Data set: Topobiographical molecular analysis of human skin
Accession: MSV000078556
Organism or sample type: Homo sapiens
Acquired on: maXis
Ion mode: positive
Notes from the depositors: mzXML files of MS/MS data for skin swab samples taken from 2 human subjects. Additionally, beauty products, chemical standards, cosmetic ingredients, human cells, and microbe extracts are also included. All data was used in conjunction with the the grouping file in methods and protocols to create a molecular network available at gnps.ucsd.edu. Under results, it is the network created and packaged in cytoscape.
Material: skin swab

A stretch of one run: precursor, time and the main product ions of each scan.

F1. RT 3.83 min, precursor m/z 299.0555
299.051(100%)
297.054(78%)
275.253(3%)
273.108(3%)
269.082(3%)
257.246(20%)
257.006(4%)
255.009(7%)
213.002(6%)
204.977(4%)
202.983(10%)
200.987(6%)
199.010(3%)
186.992(3%)
177.038(3%)
176.037(7%)
160.970(8%)
158.976(12%)
109.101(3%)
109.075(9%)
103.075(2%)
95.085(3%)

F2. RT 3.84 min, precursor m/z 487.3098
485.595(6%)
485.354(6%)
485.251(6%)
473.938(6%)
444.841(6%)
441.192(10%)
437.283(6%)
409.207(6%)
349.144(10%)
312.661(10%)
298.041(6%)
245.134(6%)
213.129(6%)
201.105(6%)
196.116(18%)
195.113(100%)
173.095(7%)
167.080(6%)
145.051(6%)
136.064(6%)
105.030(6%)
91.999(6%)

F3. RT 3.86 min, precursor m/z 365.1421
363.211(51%)
363.175(59%)
349.118(59%)
346.208(100%)
345.709(59%)
339.219(49%)
329.213(49%)
305.046(56%)
304.054(54%)
289.133(54%)
263.062(54%)
261.131(54%)
248.094(44%)
235.099(46%)
232.138(56%)
224.105(49%)
198.116(62%)
181.061(67%)
176.114(54%)
167.067(51%)
151.962(51%)
105.034(62%)

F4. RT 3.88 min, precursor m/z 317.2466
317.242(23%)
279.047(1%)
275.033(2%)
239.056(1%)
230.094(1%)
226.137(1%)
200.192(3%)
199.187(12%)
198.185(100%)
195.106(1%)
176.069(2%)
175.115(2%)
171.121(2%)
149.060(3%)
146.076(2%)
139.072(1%)
121.995(1%)
121.068(2%)
120.064(1%)
118.083(1%)
105.034(2%)
93.072(1%)

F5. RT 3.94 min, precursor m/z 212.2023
212.200(100%)
210.182(6%)
195.116(9%)
195.075(6%)
175.110(7%)
173.085(8%)
165.125(6%)
164.142(6%)
153.126(6%)
151.989(5%)
149.062(5%)
139.037(5%)
135.114(12%)
129.056(6%)
128.104(6%)
125.982(6%)
116.072(5%)
109.102(6%)
105.034(12%)
95.081(7%)

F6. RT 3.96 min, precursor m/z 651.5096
651.502(70%)
648.487(9%)
648.334(6%)
646.326(6%)
503.315(6%)
415.234(6%)
385.250(6%)
371.222(6%)
353.220(6%)
339.235(6%)
338.242(13%)
338.098(6%)
337.246(100%)
280.239(14%)
279.238(17%)
234.182(17%)
213.201(13%)
212.201(30%)
209.163(8%)
189.041(6%)
129.090(5%)
126.054(6%)

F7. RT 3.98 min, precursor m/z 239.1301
237.132(4%)
237.105(8%)
192.090(3%)
165.912(3%)
165.077(2%)
164.076(12%)
163.982(3%)
163.935(3%)
163.074(100%)
123.047(3%)
115.050(4%)
106.037(11%)
105.032(35%)
95.084(3%)

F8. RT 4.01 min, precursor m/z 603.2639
601.416(8%)
595.779(8%)
567.288(13%)
521.708(8%)
418.148(8%)
381.198(7%)
368.130(9%)
367.062(8%)
366.134(41%)
365.133(100%)
283.147(7%)
261.107(28%)
196.129(7%)
189.118(10%)
181.109(8%)
181.050(8%)
177.115(7%)
141.020(10%)
133.089(9%)
129.112(7%)
128.082(7%)
101.116(8%)

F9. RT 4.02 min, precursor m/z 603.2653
601.304(9%)
569.981(10%)
558.270(12%)
542.241(10%)
436.290(11%)
382.212(9%)
367.211(10%)
367.140(9%)
366.137(12%)
365.135(100%)
363.237(10%)
322.139(9%)
321.121(10%)
318.157(9%)
293.170(10%)
261.110(29%)
233.138(10%)
209.142(10%)
176.977(9%)
174.067(10%)
155.069(10%)
139.070(9%)

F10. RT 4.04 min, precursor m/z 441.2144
441.209(100%)
439.225(7%)
438.297(6%)
436.236(4%)
434.175(3%)
425.307(11%)
412.775(3%)
409.244(3%)
391.251(3%)
373.297(3%)
339.226(3%)
272.080(3%)
261.092(3%)
251.182(3%)
233.178(3%)
171.071(3%)
165.090(3%)
147.112(3%)
141.023(3%)
123.043(3%)
117.090(5%)
97.032(3%)

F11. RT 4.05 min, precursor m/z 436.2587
434.209(100%)
433.206(93%)
403.222(5%)
402.224(8%)
401.212(12%)
389.179(13%)
283.113(5%)
245.138(6%)
231.118(6%)
227.130(9%)
217.154(5%)
217.107(14%)
173.083(5%)
156.069(10%)
155.070(20%)
154.918(5%)
135.152(5%)
135.083(5%)
129.053(5%)
127.073(5%)
111.043(6%)
91.059(5%)

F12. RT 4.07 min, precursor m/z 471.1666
471.160(100%)
469.230(8%)
468.272(10%)
456.519(9%)
434.307(13%)
420.306(8%)
406.129(9%)
377.222(9%)
334.148(7%)
331.066(9%)
311.153(12%)
301.142(8%)
299.199(8%)
296.270(9%)
277.217(7%)
261.109(49%)
233.077(15%)
225.106(8%)
180.096(8%)
171.112(12%)
158.066(8%)
141.100(17%)

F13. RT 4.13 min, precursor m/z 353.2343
353.229(100%)
351.212(10%)
329.902(5%)
319.186(8%)
314.131(5%)
313.307(5%)
312.224(6%)
309.115(6%)
301.207(6%)
293.180(5%)
289.123(8%)
251.160(5%)
241.070(6%)
220.141(7%)
210.116(7%)
183.059(6%)
167.069(7%)
165.066(6%)
157.956(7%)
151.110(6%)
147.083(5%)
105.070(6%)

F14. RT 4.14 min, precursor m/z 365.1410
363.182(100%)
355.668(29%)
347.259(28%)
346.193(43%)
345.132(33%)
315.203(32%)
307.186(28%)
306.200(28%)
305.129(30%)
303.201(29%)
285.085(25%)
270.136(33%)
260.143(28%)
226.119(32%)
199.164(32%)
193.086(33%)
163.110(35%)
143.030(29%)
142.068(35%)
114.091(28%)

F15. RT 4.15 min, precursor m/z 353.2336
353.228(100%)
351.215(30%)
351.179(8%)
335.891(8%)
333.175(7%)
328.214(8%)
308.155(8%)
307.098(5%)
289.181(9%)
289.110(9%)
285.175(8%)
243.062(9%)
223.133(9%)
215.146(8%)
187.116(11%)
184.072(8%)
181.095(8%)
171.121(10%)
163.148(8%)
135.127(8%)

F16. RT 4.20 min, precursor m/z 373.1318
358.105(46%)
353.250(44%)
343.074(56%)
341.234(48%)
327.046(85%)
319.140(48%)
315.107(46%)
299.055(100%)
285.050(46%)
271.100(48%)
270.041(48%)
259.050(48%)
229.133(42%)
216.148(52%)
207.218(48%)
189.129(40%)
186.148(92%)
185.114(40%)
181.011(54%)
169.113(40%)
153.015(79%)
105.068(44%)

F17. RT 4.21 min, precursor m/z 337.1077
337.104(100%)
335.219(21%)
335.186(15%)
329.206(8%)
321.197(8%)
314.081(10%)
290.172(8%)
256.038(8%)
233.120(8%)
176.077(8%)
156.177(8%)
127.076(8%)
120.079(8%)
106.063(8%)

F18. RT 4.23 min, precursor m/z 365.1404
363.212(63%)
349.195(46%)
347.193(43%)
237.166(46%)
167.068(100%)
150.023(41%)
119.092(41%)

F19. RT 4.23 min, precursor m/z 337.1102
335.189(100%)
303.167(47%)
292.109(51%)
287.166(47%)
216.013(40%)
175.105(43%)
151.103(47%)
136.036(47%)
123.041(51%)

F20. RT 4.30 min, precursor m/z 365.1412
363.223(100%)
331.189(63%)
289.137(47%)
282.068(65%)
279.183(47%)
246.190(56%)
244.114(44%)
235.055(51%)
232.944(58%)
232.077(47%)
203.126(49%)
187.067(58%)
181.085(56%)
179.068(51%)
156.095(44%)
151.072(63%)
144.097(53%)
141.098(49%)
128.104(58%)
122.041(58%)
121.038(47%)
119.084(49%)

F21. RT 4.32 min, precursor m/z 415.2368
413.217(36%)
399.237(41%)
397.219(100%)
377.249(34%)
324.221(37%)
313.210(41%)
271.038(46%)
231.968(42%)
227.126(88%)
226.214(93%)
197.113(34%)
172.105(34%)
171.101(64%)
167.067(36%)
141.089(39%)
139.070(34%)
125.094(34%)
123.047(44%)
109.103(37%)
107.083(44%)
99.046(42%)
97.100(61%)

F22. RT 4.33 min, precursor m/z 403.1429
403.137(100%)
387.233(4%)
368.244(5%)
367.233(4%)
358.073(5%)
357.056(10%)
344.187(4%)
343.267(5%)
329.126(4%)
329.059(6%)
328.092(5%)
328.048(4%)
327.079(6%)
316.061(4%)
312.059(5%)
297.033(6%)
284.074(4%)
165.055(4%)
143.094(5%)
139.044(4%)
129.076(4%)
123.045(4%)

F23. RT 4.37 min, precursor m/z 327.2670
327.263(100%)
325.188(2%)
303.285(2%)
293.208(5%)
286.280(5%)
285.277(14%)
283.237(4%)
267.266(4%)
227.133(2%)
211.131(4%)
209.113(2%)
193.120(4%)
183.111(2%)
183.072(3%)
177.162(3%)
169.094(3%)
155.077(4%)
145.049(3%)
142.074(4%)
121.097(4%)
110.102(3%)
97.073(4%)

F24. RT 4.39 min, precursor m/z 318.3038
295.872(63%)
283.167(63%)
279.127(63%)
278.125(90%)
260.121(93%)
259.197(77%)
242.097(53%)
238.189(80%)
225.082(73%)
223.097(70%)
222.115(67%)
212.054(67%)
192.002(73%)
176.050(80%)
167.072(100%)
149.057(70%)
145.058(67%)
135.120(73%)
121.083(77%)
106.034(70%)
102.042(93%)
92.058(77%)

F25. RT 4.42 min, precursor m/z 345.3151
343.118(65%)
313.066(14%)
285.226(10%)
284.222(16%)
271.238(8%)
241.232(23%)
240.231(100%)
237.104(13%)
212.949(7%)
211.134(14%)
209.149(7%)
201.003(7%)
192.035(8%)
190.932(7%)
184.083(9%)
171.113(7%)
171.027(7%)
164.086(7%)
163.072(49%)
147.064(7%)
117.063(8%)
105.033(18%)

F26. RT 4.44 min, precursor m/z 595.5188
593.338(12%)
525.274(5%)
380.208(6%)
365.132(10%)
310.250(33%)
309.318(5%)
309.249(100%)
307.147(5%)
295.230(6%)
287.260(10%)
285.137(5%)
266.053(6%)
250.171(6%)
228.126(7%)
226.214(7%)
216.132(6%)
212.097(5%)
177.110(6%)
155.096(10%)
150.061(5%)
133.085(6%)
131.087(5%)

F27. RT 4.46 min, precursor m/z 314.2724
284.118(9%)
280.267(12%)
279.255(17%)
278.246(100%)
269.084(9%)
261.221(13%)
260.234(9%)
259.121(8%)
257.250(9%)
243.180(11%)
237.132(8%)
198.181(9%)
152.996(9%)
150.066(9%)
149.058(61%)
147.076(12%)
141.053(9%)
135.117(13%)
128.064(8%)
127.071(8%)
105.029(13%)
95.085(9%)

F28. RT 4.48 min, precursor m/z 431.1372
431.132(100%)
429.247(14%)
411.234(6%)
401.087(14%)
386.060(5%)
367.050(5%)
357.052(5%)
343.044(7%)
342.062(6%)
341.063(5%)
340.051(7%)
329.065(8%)
315.055(8%)
288.059(6%)
287.052(15%)
231.065(6%)
201.094(5%)
185.117(5%)
173.129(5%)
168.071(6%)
125.098(6%)
124.086(5%)

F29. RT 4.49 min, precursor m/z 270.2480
270.251(100%)
248.128(28%)
240.203(25%)
239.061(25%)
229.148(29%)
226.235(29%)
225.228(80%)
223.115(25%)
216.173(25%)
207.138(29%)
199.016(27%)
193.086(24%)
190.046(27%)
177.162(25%)
159.135(30%)
147.095(27%)
143.079(27%)
141.100(24%)
121.103(33%)
112.124(24%)
111.091(23%)
97.071(28%)

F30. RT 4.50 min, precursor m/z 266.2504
264.229(28%)
249.244(36%)
248.238(26%)
247.217(33%)
237.222(38%)
236.235(57%)
234.217(64%)
225.231(100%)
221.230(33%)
205.074(34%)
201.085(38%)
199.771(33%)
162.131(38%)
155.103(38%)
141.101(67%)
125.103(47%)
121.086(38%)
111.086(38%)
111.065(50%)
109.104(52%)
106.065(31%)
97.076(43%)

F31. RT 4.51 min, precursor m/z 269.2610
269.257(100%)
267.247(11%)
252.206(2%)
233.220(2%)
230.106(2%)
230.064(2%)
229.211(3%)
226.229(2%)
225.232(4%)
195.197(2%)
187.165(2%)
183.175(2%)
176.145(2%)
171.115(2%)
143.108(2%)
141.103(4%)
126.107(2%)
125.106(4%)
99.077(2%)
98.084(3%)
97.077(4%)
95.087(2%)

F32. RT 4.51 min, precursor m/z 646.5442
610.470(3%)
347.281(7%)
346.275(19%)
345.273(66%)
323.216(2%)
303.272(2%)
302.273(2%)
301.276(2%)
253.873(2%)
246.227(2%)
241.141(2%)
239.123(2%)
227.218(14%)
226.216(100%)
212.106(2%)
203.106(2%)
159.080(2%)
156.011(2%)
146.113(2%)
146.081(2%)
143.105(2%)
110.064(2%)

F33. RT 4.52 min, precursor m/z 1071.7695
733.505(11%)
729.496(17%)
728.490(37%)
727.487(100%)
709.481(7%)
403.275(7%)
402.239(8%)
401.229(21%)
389.237(14%)
383.222(41%)
375.251(11%)
371.215(6%)
365.211(11%)
359.246(7%)
358.245(12%)
357.239(67%)
345.271(11%)
340.239(9%)
339.231(35%)
321.184(13%)
227.221(9%)
226.214(32%)

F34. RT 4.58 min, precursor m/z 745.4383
731.183(2%)
565.405(2%)
533.388(2%)
523.267(2%)
439.244(2%)
365.274(4%)
362.265(3%)
345.299(3%)
344.350(2%)
344.298(30%)
343.294(79%)
251.144(2%)
242.237(3%)
241.234(21%)
240.230(100%)
201.102(2%)
199.122(2%)
190.120(2%)
183.173(3%)
174.093(2%)
154.801(2%)
133.087(2%)

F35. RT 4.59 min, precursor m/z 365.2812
365.276(100%)
363.268(2%)
362.774(7%)
355.259(1%)
353.246(2%)
349.260(3%)
321.286(2%)
310.200(2%)
309.273(1%)
308.274(2%)
307.270(18%)
302.233(2%)
296.191(2%)
281.213(2%)
262.209(3%)
241.235(4%)
240.231(19%)
239.871(1%)
192.137(2%)
183.176(1%)
126.050(5%)
123.065(1%)

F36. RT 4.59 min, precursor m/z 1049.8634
1049.848(6%)
1047.844(3%)
877.198(4%)
876.203(5%)
875.704(6%)
709.569(11%)
708.569(50%)
707.566(100%)
705.053(5%)
704.569(3%)
399.254(3%)
381.244(6%)
366.282(18%)
365.276(89%)
343.292(4%)
308.275(7%)
307.272(32%)
263.216(4%)
262.213(45%)
241.234(4%)
240.230(27%)
126.052(17%)

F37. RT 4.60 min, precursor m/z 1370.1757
1370.163(4%)
1030.875(2%)
1029.877(6%)
1028.878(13%)
1027.980(1%)
1027.871(19%)
687.587(3%)
686.584(9%)
685.583(21%)
648.400(1%)
533.413(1%)
365.277(1%)
345.301(2%)
344.297(14%)
343.293(36%)
323.205(1%)
248.213(1%)
242.238(4%)
241.235(15%)
240.231(100%)
240.161(1%)
239.991(1%)

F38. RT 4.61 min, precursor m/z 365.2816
365.277(100%)
363.771(2%)
363.265(3%)
363.237(1%)
362.768(3%)
362.270(2%)
349.261(3%)
335.232(1%)
321.189(1%)
308.275(3%)
307.269(9%)
262.212(4%)
247.046(1%)
241.236(4%)
240.230(18%)
221.153(1%)
181.888(1%)
179.126(1%)
157.124(1%)
126.053(9%)
123.067(1%)
119.064(1%)

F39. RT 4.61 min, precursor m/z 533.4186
533.413(100%)
520.514(7%)
511.023(7%)
502.047(9%)
484.291(8%)
417.268(8%)
403.245(8%)
401.248(8%)
399.253(12%)
382.242(18%)
381.238(34%)
370.181(9%)
362.269(12%)
355.255(12%)
344.294(7%)
339.200(8%)
286.173(9%)
263.065(8%)
241.230(24%)
240.232(87%)
234.065(7%)
145.062(7%)

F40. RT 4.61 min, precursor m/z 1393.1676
1050.867(18%)
1049.857(19%)
876.208(5%)
739.495(6%)
725.538(5%)
724.536(5%)
723.525(9%)
709.564(6%)
708.574(11%)
707.569(22%)
534.914(5%)
534.429(8%)
533.914(7%)
533.414(10%)
367.285(10%)
366.280(25%)
365.276(100%)
362.778(11%)
362.267(5%)
343.287(11%)
262.221(7%)
240.231(9%)

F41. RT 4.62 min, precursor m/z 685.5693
582.520(1%)
375.232(1%)
373.217(1%)
365.276(2%)
357.304(1%)
346.306(1%)
345.299(2%)
344.296(18%)
343.294(100%)
242.239(2%)
241.234(16%)
240.231(77%)
226.215(1%)
183.170(2%)
118.075(1%)
109.101(1%)

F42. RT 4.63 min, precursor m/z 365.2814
365.276(100%)
363.337(2%)
363.160(2%)
349.264(3%)
349.206(4%)
348.234(2%)
318.260(2%)
308.276(2%)
307.269(7%)
291.200(2%)
267.983(2%)
262.219(6%)
241.237(4%)
240.231(15%)
229.067(2%)
171.105(3%)
165.097(3%)
147.057(3%)
131.087(3%)
126.051(5%)
121.038(2%)
119.077(2%)

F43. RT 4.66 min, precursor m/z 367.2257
365.276(27%)
365.227(8%)
365.135(100%)
365.009(5%)
357.286(4%)
349.207(22%)
348.251(5%)
332.228(4%)
315.192(5%)
298.106(4%)
267.245(5%)
266.249(14%)
262.214(7%)
244.102(4%)
235.039(5%)
229.142(4%)
195.092(6%)
165.063(5%)
159.113(4%)
155.102(4%)
152.053(5%)
139.044(4%)

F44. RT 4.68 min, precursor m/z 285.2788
275.125(5%)
262.022(5%)
261.249(6%)
243.236(5%)
241.234(15%)
241.058(6%)
240.231(100%)
240.102(6%)
238.097(5%)
226.218(11%)
225.112(6%)
215.204(5%)
209.080(5%)
207.129(5%)
189.074(6%)
171.128(5%)
123.117(5%)
117.089(5%)
109.096(5%)
104.080(5%)
103.073(6%)
95.081(8%)

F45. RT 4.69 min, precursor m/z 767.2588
524.281(14%)
426.122(18%)
425.245(10%)
425.120(85%)
396.074(20%)
395.076(30%)
392.227(12%)
392.195(12%)
367.102(10%)
366.139(20%)
366.099(26%)
365.098(100%)
335.053(14%)
319.207(10%)
229.010(10%)
222.136(12%)
212.115(9%)
177.116(12%)
173.967(10%)
137.054(10%)
133.080(9%)
97.044(9%)

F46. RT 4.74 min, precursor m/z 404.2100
389.233(5%)
387.184(12%)
369.229(7%)
365.081(5%)
337.044(5%)
331.681(5%)
331.171(6%)
314.074(6%)
284.688(5%)
272.238(7%)
271.245(30%)
270.241(100%)
267.121(10%)
255.101(5%)
254.250(8%)
221.114(5%)
147.065(9%)
122.066(5%)
121.063(18%)
119.051(5%)
105.070(19%)
103.053(5%)

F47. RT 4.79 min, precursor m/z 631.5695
481.254(5%)
338.265(6%)
337.094(5%)
318.289(6%)
317.286(29%)
316.283(100%)
299.276(15%)
298.274(26%)
281.263(9%)
280.262(21%)
278.246(14%)
262.251(8%)
260.236(14%)
251.125(5%)
250.251(18%)
207.121(4%)
171.135(14%)
153.148(5%)
146.092(4%)
120.062(5%)
109.103(5%)
95.087(5%)

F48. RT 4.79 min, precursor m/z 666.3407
666.332(100%)
660.908(7%)
651.312(9%)
650.307(44%)
649.307(96%)
353.196(7%)
316.282(16%)
311.185(6%)
307.196(10%)
222.089(6%)
221.112(8%)
217.107(12%)
199.096(8%)
173.079(12%)
171.137(16%)
169.098(6%)
156.074(17%)
155.069(54%)
127.074(18%)
113.058(10%)
111.044(15%)
101.059(8%)

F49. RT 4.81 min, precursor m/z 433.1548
431.133(100%)
418.122(39%)
403.102(49%)
401.087(29%)
387.067(44%)
373.057(36%)
360.082(31%)
359.075(45%)
346.065(29%)
345.059(76%)
343.039(25%)
341.026(40%)
327.052(40%)
317.067(45%)
289.068(23%)
241.092(22%)
233.077(26%)
211.021(38%)
205.082(30%)
183.026(28%)
165.052(50%)
127.036(31%)

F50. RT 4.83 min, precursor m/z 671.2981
669.266(34%)
668.693(23%)
667.356(23%)
666.425(19%)
664.380(21%)
663.383(52%)
661.914(20%)
661.398(31%)
660.906(37%)
651.304(20%)
628.851(18%)
481.256(26%)
455.134(28%)
428.271(20%)
387.074(19%)
365.141(32%)
325.112(38%)
259.179(20%)
177.113(35%)
171.136(100%)
133.087(39%)
127.040(18%)

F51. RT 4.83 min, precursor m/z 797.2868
772.982(8%)
746.705(9%)
741.461(8%)
591.855(12%)
516.187(8%)
502.801(10%)
457.142(12%)
456.138(18%)
455.133(49%)
425.082(27%)
423.144(9%)
403.102(14%)
397.093(8%)
382.058(9%)
367.144(23%)
366.138(31%)
365.135(100%)
345.147(10%)
303.257(8%)
243.990(10%)
195.136(9%)
121.099(9%)

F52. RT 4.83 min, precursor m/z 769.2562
546.588(11%)
475.029(9%)
457.155(11%)
456.134(29%)
455.126(87%)
440.117(9%)
426.087(19%)
425.081(25%)
398.247(9%)
397.088(9%)
341.204(22%)
338.108(20%)
337.228(9%)
337.105(94%)
336.221(34%)
336.069(9%)
335.216(100%)
323.270(9%)
249.166(9%)
171.135(12%)
149.094(9%)
99.044(11%)

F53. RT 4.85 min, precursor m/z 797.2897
793.928(4%)
793.510(3%)
709.683(4%)
698.820(4%)
655.018(3%)
652.065(3%)
456.135(5%)
455.127(28%)
440.098(4%)
425.081(5%)
409.264(4%)
367.137(6%)
366.198(4%)
366.139(27%)
365.190(5%)
365.133(100%)
364.154(3%)
335.228(4%)
245.134(4%)
233.135(3%)
107.050(3%)
105.032(4%)

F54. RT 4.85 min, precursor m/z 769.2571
748.384(12%)
575.676(9%)
457.147(13%)
456.135(23%)
455.129(69%)
440.111(7%)
426.107(8%)
425.081(32%)
397.088(11%)
341.204(9%)
338.107(33%)
337.222(11%)
337.102(100%)
336.278(10%)
336.217(14%)
335.218(89%)
317.212(9%)
259.181(7%)
205.108(8%)
177.111(8%)
171.140(11%)
119.083(7%)

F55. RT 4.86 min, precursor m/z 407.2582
407.253(100%)
405.190(6%)
390.239(13%)
389.240(28%)
371.701(5%)
347.219(5%)
343.266(7%)
282.178(9%)
271.246(12%)
243.949(7%)
232.134(6%)
231.145(5%)
193.083(6%)
185.120(6%)
181.114(6%)
180.016(5%)
129.053(5%)
122.037(6%)
121.039(17%)
112.046(6%)
104.064(5%)
93.043(5%)

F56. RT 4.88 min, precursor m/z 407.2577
407.253(100%)
405.219(6%)
390.246(7%)
389.244(10%)
364.213(6%)
359.244(6%)
354.252(5%)
350.982(6%)
342.132(6%)
311.255(5%)
273.029(5%)
271.336(5%)
271.244(6%)
259.156(6%)
240.114(5%)
165.058(6%)
145.101(5%)
139.053(5%)
122.043(5%)
121.038(10%)
102.088(5%)
95.087(6%)

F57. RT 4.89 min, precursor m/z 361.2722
359.107(7%)
343.210(5%)
256.257(4%)
255.249(5%)
254.051(4%)
240.223(7%)
233.114(4%)
227.217(19%)
226.215(100%)
225.906(6%)
216.074(4%)
201.144(4%)
187.034(4%)
186.967(5%)
177.128(4%)
163.075(23%)
157.070(4%)
137.058(4%)
133.090(5%)
115.084(8%)
106.037(4%)
105.033(13%)

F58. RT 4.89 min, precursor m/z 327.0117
309.240(5%)
303.291(10%)
293.207(5%)
286.278(11%)
285.278(27%)
268.262(5%)
264.131(7%)
252.999(5%)
251.172(6%)
250.997(17%)
245.075(5%)
223.992(6%)
176.987(26%)
174.991(71%)
167.110(6%)
151.106(5%)
144.995(5%)
141.088(5%)
130.051(5%)
105.070(5%)
99.044(6%)
98.983(100%)

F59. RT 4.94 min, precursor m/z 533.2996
531.311(56%)
531.077(58%)
530.953(100%)
520.514(97%)
518.679(81%)
465.762(64%)
443.496(69%)
435.776(58%)
411.270(58%)
397.921(61%)
395.245(56%)
333.167(81%)
294.035(58%)
262.122(64%)
259.210(67%)
224.835(53%)
211.169(78%)
200.139(67%)
191.105(67%)
171.139(61%)
133.020(56%)
117.074(67%)

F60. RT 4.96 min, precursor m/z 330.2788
313.246(19%)
312.271(5%)
294.274(7%)
289.265(7%)
288.274(18%)
287.268(100%)
270.242(8%)
263.101(6%)
255.212(5%)
237.129(6%)
227.221(12%)
226.214(42%)
176.989(5%)
165.130(5%)
163.143(5%)
149.058(29%)
132.082(5%)
131.079(20%)
114.052(8%)
113.067(9%)
105.034(6%)
98.985(12%)

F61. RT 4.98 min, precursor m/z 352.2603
350.305(33%)
334.719(29%)
334.211(32%)
333.215(100%)
333.106(37%)
311.265(28%)
309.249(43%)
293.197(29%)
292.223(32%)
260.123(30%)
259.210(26%)
241.156(30%)
204.190(26%)
199.109(43%)
175.937(27%)
169.098(28%)
156.090(27%)
153.089(26%)
145.053(28%)
139.051(27%)
137.107(26%)
97.076(26%)

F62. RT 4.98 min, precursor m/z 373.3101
371.220(6%)
369.126(5%)
358.100(6%)
343.081(6%)
326.121(6%)
317.139(6%)
300.050(4%)
268.262(12%)
228.221(6%)
227.222(10%)
226.215(100%)
211.022(4%)
183.029(5%)
180.029(4%)
174.939(5%)
165.017(4%)
148.096(6%)
147.117(5%)
141.091(4%)
135.115(5%)
135.041(6%)
131.074(4%)

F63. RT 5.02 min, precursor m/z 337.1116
335.218(100%)
335.182(27%)
334.679(34%)
317.197(33%)
316.245(31%)
304.196(30%)
299.092(36%)
296.252(28%)
275.165(30%)
256.096(33%)
245.072(36%)
222.970(30%)
219.098(30%)
203.072(31%)
157.088(37%)
147.115(31%)
111.043(37%)
